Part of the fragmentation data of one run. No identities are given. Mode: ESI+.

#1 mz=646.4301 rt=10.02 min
strong (>30%): 117.088 133.082 175.128 233.171 331.202 359.214 380.238 388.235 389.239 405.235 409.260 417.255 438.276 446.277 446.778 447.285 467.296 475.294 475.794 504.313 505.326 561.347

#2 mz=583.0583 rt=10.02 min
strong (>30%): 117.088 175.130 186.118 313.192 331.202 351.216 371.231 380.239 389.241 409.258 409.759 410.261 429.278 438.278 438.781 447.286 448.287 467.296 496.319 505.323 525.345 563.364

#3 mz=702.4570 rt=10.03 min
strong (>30%): 702.456
weak (<5%): 103.075 108.084 117.090 133.084 374.215 377.208 388.237 402.242 405.239 419.253 431.266 447.284 453.278 482.302 490.302 511.318 563.365 607.388 653.759 654.093 679.444

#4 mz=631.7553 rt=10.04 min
strong (>30%): 117.088 175.129 313.189 337.200 351.220 366.224 371.233 389.241 395.241 409.257 419.251 424.260 433.275 447.284 453.282 477.294 482.303 482.801 505.323 511.318 535.336 593.373

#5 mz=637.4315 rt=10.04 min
strong (>30%): 117.088 175.128 313.191 361.213 366.222 389.244 419.253 424.262 424.765 433.271 438.273 447.282 453.284 467.298 477.291 482.304 505.321 535.331 563.366 621.404 634.896 635.152

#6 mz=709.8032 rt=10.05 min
strong (>30%): 117.088 133.085 144.074 305.148 363.191 367.212 380.239 389.243 421.228 425.253 432.262 447.283 454.273 483.292 505.326 512.313 653.424 653.762 654.099 687.448 687.783 688.110

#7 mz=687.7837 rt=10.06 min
strong (>30%): 687.783
weak (<5%): 108.082 115.073 117.088 133.084 175.129 313.191 333.187 361.220 389.243 395.242 435.244 468.293 477.289 504.320 511.324 511.827 549.363 639.088 639.418 639.747 671.426

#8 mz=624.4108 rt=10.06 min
strong (>30%): 624.409
medium (5-30%): 622.017
weak (<5%): 108.085 115.073 117.089 175.129 215.148 331.205 361.216 375.237 389.244 402.250 402.750 433.270 447.285 460.288 489.309 505.325 549.352 563.366 607.392 621.410

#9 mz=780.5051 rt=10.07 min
strong (>30%): 780.504
weak (<5%): 117.087 144.075 177.111 374.216 403.744 432.264 505.311 512.322 519.330 687.444 702.130 702.452 702.798 717.132 717.466 731.472 731.810 732.139 732.802 777.492 778.024

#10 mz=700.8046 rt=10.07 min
strong (>30%): 175.129 374.218 375.223 389.244 403.239 432.261 447.285 461.280 467.301 490.303 505.325 519.322 549.346 563.366 565.346 621.409 667.410 679.446 697.109 697.446 697.783 698.115

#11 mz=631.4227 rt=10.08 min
strong (>30%): 115.073 117.088 197.107 351.220 357.216 361.213 366.220 375.231 389.247 390.247 395.243 409.255 419.251 424.263 431.272 438.279 453.284 482.305 505.326 511.829 535.335 540.344

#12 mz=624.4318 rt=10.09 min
strong (>30%): 624.432
medium (5-30%): 622.039
weak (<5%): 175.136 233.177 331.213 373.246 375.239 380.252 389.258 429.287 431.286 433.283 438.294 438.793 447.301 489.330 491.325 505.342 549.368 563.384 607.414 621.428

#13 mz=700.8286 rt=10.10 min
strong (>30%): 117.091 133.088 186.125 389.260 403.254 403.755 409.269 447.299 461.294 505.345 519.338 621.436 667.433 679.470 697.138 697.469 697.804 698.137 698.490
medium (5-30%): 490.318 563.384 577.386

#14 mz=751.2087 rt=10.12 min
strong (>30%): 751.208
medium (5-30%): 702.842
weak (<5%): 117.097 366.248 403.267 405.266 410.281 417.285 432.292 453.317 468.318 482.337 548.379 593.416 609.410 672.815 702.171 702.510 703.521 709.508 731.515 732.193

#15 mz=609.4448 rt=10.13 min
strong (>30%): 609.443
weak (<5%): 115.080 117.099 175.142 233.186 313.213 351.242 371.264 371.759 380.262 389.271 390.274 409.295 410.303 429.310 438.313 447.316 467.335 505.361 506.369 563.406 574.909

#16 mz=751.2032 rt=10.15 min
strong (>30%): 751.203
weak (<5%): 99.084 115.083 117.098 133.091 395.264 396.261 403.264 410.280 431.297 505.352 519.350 563.396 593.409 621.446 672.810 673.137 687.494 697.161 702.169 702.502 702.830

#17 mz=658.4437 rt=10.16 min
strong (>30%): 658.442
weak (<5%): 87.042 115.075 117.092 175.133 361.221 389.252 395.248 431.279 433.281 447.290 460.802 491.316 496.333 505.337 511.332 540.342 563.370 593.384 621.414 651.424 656.923

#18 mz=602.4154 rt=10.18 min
strong (>30%): 117.090 351.222 371.242 380.244 389.249 409.263 438.285 438.789 447.289 467.308 496.329 505.334
medium (5-30%): 175.133 313.197 331.206 380.747 390.252 409.765 429.278 448.298 467.808 563.377

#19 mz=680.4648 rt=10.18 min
strong (>30%): 447.290 658.107 658.439 658.779 678.448
medium (5-30%): 371.235 372.226 381.229 391.227 409.264 410.256 439.280 439.776 468.794 497.823 505.334 507.309 555.356 555.859 621.410 678.096 678.774

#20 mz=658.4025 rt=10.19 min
strong (>30%): 658.402
weak (<5%): 108.077 115.067 117.083 175.122 263.167 389.226 395.225 419.235 424.243 438.253 447.262 477.271 482.279 505.300 511.301 525.316 540.829 563.341 621.370 651.389 652.394

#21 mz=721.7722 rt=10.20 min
strong (>30%): 721.772
medium (5-30%): 673.072
weak (<5%): 87.038 117.084 388.219 389.219 395.221 402.231 417.230 431.241 446.251 475.776 504.293 638.376 672.741 673.412 673.740 674.088 686.141 686.412 719.423 720.165

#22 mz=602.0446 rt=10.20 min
strong (>30%): 117.083 175.123 313.176 331.187 351.202 371.219 380.220 389.226 409.240 438.257 447.264 467.278 496.296 525.313
medium (5-30%): 186.110 322.182 351.715 400.234 409.738 467.778 505.302 563.341

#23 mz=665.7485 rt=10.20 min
strong (>30%): 133.076 331.189 347.182 350.190 359.198 380.221 389.226 405.221 409.238 417.237 417.736 438.258 446.254 447.264 463.256 467.276 475.275 504.294 505.299 533.310 562.330 609.701

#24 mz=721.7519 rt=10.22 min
strong (>30%): 721.752
weak (<5%): 133.072 157.108 186.105 389.216 395.219 419.224 433.235 438.245 445.232 447.250 461.249 491.266 505.291 540.312 563.328 593.327 672.721 673.061 673.393 679.398 709.405

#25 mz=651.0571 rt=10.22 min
strong (>30%): 117.081 175.117 351.193 361.184 371.206 373.204 380.210 389.214 395.215 395.715 409.227 419.221 424.233 438.248 447.249 453.252 453.753 467.264 477.261 482.269 505.286 511.285

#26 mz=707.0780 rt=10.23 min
strong (>30%): 707.078
weak (<5%): 108.073 115.066 117.079 233.149 361.183 391.190 424.228 449.234 453.751 477.255 511.286 511.795 569.827 658.046 658.382 658.716 659.050 675.376 687.397 687.728 703.396

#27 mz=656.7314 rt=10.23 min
strong (>30%): 108.074 117.079 366.196 373.201 389.214 395.218 419.227 424.233 438.244 447.252 453.248 467.265 477.257 482.268 505.286 511.286 563.324 593.331 609.352 609.689 621.357 651.367

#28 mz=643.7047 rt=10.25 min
strong (>30%): 643.705
weak (<5%): 87.034 117.079 157.105 233.150 313.167 375.197 389.212 409.224 431.236 431.738 433.234 447.245 460.259 460.756 491.269 505.289 563.321 607.343 621.354 622.352 642.104

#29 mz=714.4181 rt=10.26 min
strong (>30%): 151.070 374.189 403.210 403.708 432.226 438.248 447.246 461.245 467.261 490.262 491.259 496.276 505.284 519.280 548.297 658.041 658.374 658.711 692.059 692.397
medium (5-30%): 468.258 659.048

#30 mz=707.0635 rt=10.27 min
strong (>30%): 707.064
weak (<5%): 115.062 117.078 197.091 233.148 389.206 410.211 417.217 439.228 446.237 447.244 468.245 496.269 497.263 505.275 563.314 621.353 658.362 658.707 665.372 681.360 695.386

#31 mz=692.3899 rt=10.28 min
strong (>30%): 692.390
weak (<5%): 108.071 115.065 117.076 175.114 197.096 347.167 389.200 395.200 405.201 447.241 453.244 467.252 475.247 563.312 643.358 643.696 644.032 644.365 673.051 675.871 679.388

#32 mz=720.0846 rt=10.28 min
strong (>30%): 99.069 117.077 151.068 380.202 389.207 409.221 432.218 438.230 447.244 461.238 467.250 490.257 505.278 519.275 548.292 563.309 621.350 679.380 716.392 716.728 717.065 717.392

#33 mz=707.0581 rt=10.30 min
strong (>30%): 707.059
weak (<5%): 99.068 117.077 133.069 186.101 352.173 371.192 380.199 410.205 417.214 417.713 439.224 447.237 448.246 449.218 468.244 505.272 525.283 563.305 584.310 679.380 681.352

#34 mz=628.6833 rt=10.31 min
strong (>30%): 628.683
weak (<5%): 117.076 175.112 233.145 331.167 371.195 380.199 380.711 389.205 409.215 409.720 429.227 438.240 445.226 447.237 448.244 467.253 496.278 505.272 506.270 563.310 621.342

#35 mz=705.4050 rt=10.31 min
strong (>30%): 99.067 175.113 352.174 380.201 389.204 391.183 409.216 410.205 438.233 447.238 449.217 468.239 497.258 505.271 526.278 555.293 563.308 658.025 658.369 679.378 701.715 702.383

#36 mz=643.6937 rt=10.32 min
strong (>30%): 643.694
weak (<5%): 313.162 322.166 331.169 373.189 375.189 380.198 389.204 402.213 409.215 431.225 433.227 438.234 447.238 467.259 489.262 491.260 518.785 607.328 621.342 641.841 642.096

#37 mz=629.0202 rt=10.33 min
strong (>30%): 629.020
weak (<5%): 117.077 175.114 313.160 331.170 351.684 389.201 409.216 438.235 438.735 447.241 467.251 467.756 496.268 503.254 505.275 563.308 619.327 621.344 627.337

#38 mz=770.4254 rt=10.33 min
strong (>30%): 770.425
weak (<5%): 380.199 389.192 409.220 410.208 419.213 446.229 447.231 475.252 483.247 490.255 497.770 505.264 563.303 621.338 692.382 706.729 707.060 716.381 721.396 721.730 722.064

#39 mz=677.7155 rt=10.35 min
strong (>30%): 677.716
weak (<5%): 117.076 175.116 347.169 361.180 380.200 389.205 409.219 424.224 447.239 453.242 563.311 569.314 593.313 621.344 628.682 629.354 651.349 674.860 675.112 675.363 675.615

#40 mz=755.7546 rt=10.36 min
strong (>30%): 755.755
medium (5-30%): 707.059
weak (<5%): 157.086 375.193 388.198 395.204 410.206 453.240 468.249 475.255 482.259 490.253 525.277 541.292 555.301 677.372 692.052 692.392 706.739 707.397 707.731 752.080

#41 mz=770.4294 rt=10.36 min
strong (>30%): 770.430
weak (<5%): 133.072 166.069 186.100 338.163 373.196 447.230 476.244 512.268 519.281 525.275 570.297 677.717 678.045 679.382 692.391 722.068 723.388 726.066 726.409 726.742 737.421

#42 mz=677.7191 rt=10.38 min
strong (>30%): 677.720
weak (<5%): 117.077 313.164 357.183 380.203 389.207 409.223 419.217 438.241 447.243 453.244 467.759 477.249 505.279 511.279 563.313 628.682 629.025 629.359 651.358 675.119 675.613

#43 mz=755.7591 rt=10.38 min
strong (>30%): 755.760
weak (<5%): 117.077 373.194 409.217 447.238 454.229 461.239 467.251 506.276 512.268 519.795 533.281 541.285 555.301 677.720 678.035 695.377 706.729 707.066 707.395 707.728 708.071

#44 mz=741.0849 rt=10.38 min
strong (>30%): 741.084
weak (<5%): 175.113 366.189 388.201 395.209 405.200 446.232 446.732 460.244 482.269 533.285 549.286 563.306 629.028 681.363 692.052 692.391 692.727 693.057 693.390 700.894 721.756

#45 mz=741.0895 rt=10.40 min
strong (>30%): 741.090
weak (<5%): 117.078 375.196 381.191 389.208 395.204 410.218 431.231 438.238 447.246 460.257 461.239 467.266 482.265 505.279 535.305 593.331 678.059 692.064 692.394 692.727 693.069

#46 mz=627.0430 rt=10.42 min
strong (>30%): 117.078 175.114 380.205 389.211 409.224 438.242 447.247 505.281 525.296 563.314 621.353
medium (5-30%): 233.152 313.169 331.175 371.205 400.218 429.240 438.744 467.263 503.254 506.285 622.358

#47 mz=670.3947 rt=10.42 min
strong (>30%): 117.078 205.124 361.181 380.203 389.211 395.213 402.212 409.223 424.228 424.731 447.246 453.244 467.261 467.762 477.255 482.263 496.271 525.296 540.800 569.813 628.695 629.025

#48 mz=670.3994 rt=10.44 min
strong (>30%): 117.079 361.184 389.211 395.215 409.229 419.225 424.229 424.730 431.241 438.250 447.252 453.246 460.258 467.768 482.268 496.275 511.283 540.304 569.321 628.694 629.031 667.621

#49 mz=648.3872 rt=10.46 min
strong (>30%): 648.387
medium (5-30%): 447.255 621.367 628.709
weak (<5%): 108.077 175.118 177.101 215.131 233.156 313.173 371.208 371.708 380.711 389.219 438.251 466.264 496.285 505.289 563.320 629.039 643.380 646.269

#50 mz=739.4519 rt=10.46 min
strong (>30%): 99.072 371.205 389.216 403.212 429.246 432.236 438.247 439.241 447.255 461.253 468.263 505.290 519.290 563.327 577.326 621.370 692.076 692.746 735.765 736.092 736.429 737.435

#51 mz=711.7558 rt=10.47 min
strong (>30%): 711.756
medium (5-30%): 663.394
weak (<5%): 233.155 244.144 373.200 388.210 417.222 419.227 431.249 446.247 453.257 475.265 504.291 505.290 662.725 663.062 663.727 677.390 679.398 692.077 692.411 709.411

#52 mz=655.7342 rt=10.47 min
strong (>30%): 117.081 313.173 317.167 322.175 373.203 373.710 375.204 380.213 389.218 402.226 409.232 431.244 433.241 438.252 438.750 447.255 460.266 467.273 505.295 563.320 653.121 653.376

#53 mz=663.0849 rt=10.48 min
strong (>30%): 663.085
weak (<5%): 115.070 117.086 313.185 371.228 375.217 380.224 389.233 402.238 409.249 431.259 433.254 447.270 460.277 467.286 505.311 549.334 563.349 621.390

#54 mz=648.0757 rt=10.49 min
strong (>30%): 648.075
weak (<5%): 108.080 115.070 117.084 175.123 233.164 313.184 371.222 389.231 438.269 447.270 467.286 496.296 496.805 505.311 561.329 563.345 621.390 622.389 628.732 645.895 646.142

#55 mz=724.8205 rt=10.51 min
strong (>30%): 117.088 380.234 381.227 389.241 409.255 438.277 439.265 446.774 447.284 467.295 468.286 497.308 505.320 526.328 584.367 621.400 623.381 677.773 679.441 721.127 721.465 721.796

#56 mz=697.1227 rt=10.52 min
strong (>30%): 697.123
medium (5-30%): 648.423 648.757
weak (<5%): 117.086 175.131 313.190 389.242 395.237 424.258 424.765 447.278 477.291 482.296 563.362 648.085 649.099 649.419 677.435 677.774 678.423 678.675 679.439

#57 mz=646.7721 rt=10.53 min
strong (>30%): 117.088 313.188 351.216 371.228 380.238 389.240 409.256 409.753 438.276 447.282 448.286 467.298 467.803 496.315 496.820 505.322 525.336 554.358 563.364 564.366 621.404 622.403

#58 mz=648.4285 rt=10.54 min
strong (>30%): 648.429
weak (<5%): 117.088 313.192 331.204 371.235 380.239 380.740 389.243 409.258 438.275 447.284 467.297 487.315 496.316 505.325 525.340 525.843 563.363 621.407 645.664 645.913 646.161

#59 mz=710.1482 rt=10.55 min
strong (>30%): 380.235 389.240 405.237 417.255 438.280 446.274 446.772 447.280 448.284 467.301 475.298 504.315 505.318 533.332 562.355 563.364 662.768 663.102 663.439 679.442 706.456 706.784

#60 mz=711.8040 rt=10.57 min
strong (>30%): 711.805
weak (<5%): 117.090 347.198 388.232 389.244 402.251 405.243 446.778 447.285 504.320 504.823 505.324 533.339 562.363 621.409 637.402 651.423 662.765 663.105 663.442 679.445 695.445

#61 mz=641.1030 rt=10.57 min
strong (>30%): 117.090 313.193 331.207 342.214 351.218 380.238 380.740 389.243 409.260 438.282 438.782 447.287 467.300 467.800 496.323 496.825 505.323 524.343 525.345 525.844 554.356 563.368

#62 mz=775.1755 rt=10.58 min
strong (>30%): 775.177
weak (<5%): 99.079 117.088 173.095 363.195 374.218 432.254 505.329 518.334 548.349 613.386 648.767 663.430 679.440 682.132 696.797 711.461 711.808 726.141 726.477 726.809 727.146

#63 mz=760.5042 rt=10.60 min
strong (>30%): 760.504
medium (5-30%): 711.806 712.139
weak (<5%): 333.182 417.255 424.266 438.281 446.277 463.277 467.290 468.793 490.304 593.378 648.428 648.769 696.798 697.137 711.471 712.470 712.804 758.503 758.816

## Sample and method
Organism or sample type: Mus musculus
MS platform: maXis
Run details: treatment stage: Post-treatment; time: day after treatment: d15; method: C18 reverse phase, positive ESI LC-MS/MS; material: feces; treatment: pHMO in drinking water
Accession: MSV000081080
